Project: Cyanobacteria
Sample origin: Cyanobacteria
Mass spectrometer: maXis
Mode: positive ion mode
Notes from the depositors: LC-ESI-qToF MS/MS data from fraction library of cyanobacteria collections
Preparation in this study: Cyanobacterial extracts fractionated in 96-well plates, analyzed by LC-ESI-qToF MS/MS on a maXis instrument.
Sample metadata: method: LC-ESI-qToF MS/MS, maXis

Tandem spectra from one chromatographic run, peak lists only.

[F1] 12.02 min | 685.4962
peak_mz = [115.1134,187.1548,214.1538,265.2711,282.2751,285.1254,445.3119,473.4081,482.7590,533.4191,581.3021,653.3632,683.4341,683.6298];
I = [31,28,31,48,28,26,29,29,29,28,27,29,100,43];

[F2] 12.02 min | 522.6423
peak_mz = [161.0942,226.9735,243.2785,299.7098,320.9729,453.3988,476.4179,479.1671,480.5156,485.2940,490.3091,519.3369,519.8420,520.5724];
I = [60,54,58,70,58,52,60,61,85,56,56,58,61,100];

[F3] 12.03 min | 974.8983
peak_mz = [494.5652,631.2498,632.2538,635.2261,636.2499,871.5104,872.5098,901.5148,902.5415,909.5471,910.5550,931.5349,932.5299,933.5425];
I = [26,77,19,30,17,96,42,33,32,100,76,69,27,17];

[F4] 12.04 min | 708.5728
peak_mz = [363.1780,439.2063,440.1987,495.2658,495.5688,496.2679,497.2599,551.3257,552.3267,553.3438,663.4538,664.4576,666.4560,706.5122];
I = [13,34,19,100,17,30,12,52,21,16,70,27,16,15];

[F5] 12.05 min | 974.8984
peak_mz = [226.9508,593.2156,631.2519,632.2557,635.2251,653.2427,871.5067,872.5095,909.5472,910.5604,911.5516,931.5349,932.5309,933.5254];
I = [15,19,24,30,15,15,57,24,100,50,23,58,36,14];

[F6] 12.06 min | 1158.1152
peak_mz = [158.9620,226.9466,406.9444,430.9110,493.2221,494.5641,495.5687,496.5693,497.5810,498.8986,631.2597,685.4321,894.5178,909.5438];
I = [8,12,5,8,4,100,34,5,5,5,7,5,5,5];

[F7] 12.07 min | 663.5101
peak_mz = [226.9566,264.2672,286.9564,363.1739,383.1341,439.2034,440.2050,495.2634,496.2710,551.3304,596.3881,607.3911,608.3913,661.4600];
I = [18,11,10,11,20,85,27,100,49,15,11,35,34,23];

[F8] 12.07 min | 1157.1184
peak_mz = [226.9503,259.0940,362.9296,492.5591,494.5659,495.5662,496.5714,498.8983,631.2557,632.2567,674.2460,871.5095,909.5526,910.5595];
I = [8,6,9,6,100,41,11,7,11,6,6,9,8,14];

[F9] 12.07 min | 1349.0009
peak_mz = [631.2523,632.2618,641.8873,664.4615,685.4343,686.4377,687.4418,688.4586,871.5038,909.5519,910.5488,911.5431,1021.4888,1304.4066];
I = [22,12,7,7,100,40,15,10,9,69,24,13,7,9];

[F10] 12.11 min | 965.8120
peak_mz = [217.1147,301.1245,305.1700,332.0635,366.1733,517.8942,537.2330,613.2452,632.2599,640.2484,684.4661,913.5649,962.5872,963.5916];
I = [55,73,94,47,49,47,48,64,63,50,52,48,73,100];

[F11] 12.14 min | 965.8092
peak_mz = [135.1156,305.1783,494.5620,537.2285,609.2974,631.2474,632.2546,910.4618,910.5638,920.9522,961.8168,962.6038,962.6580,963.6115];
I = [62,73,61,73,62,77,100,70,62,67,86,76,68,100];

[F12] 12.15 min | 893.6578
peak_mz = [532.2422,533.2454,551.2492,560.2348,561.2380,591.2602,592.2621,593.2653,594.2677,610.2737,611.2750,612.2795,889.5741,890.5771];
I = [26,19,15,16,22,20,62,63,22,34,35,19,100,51];
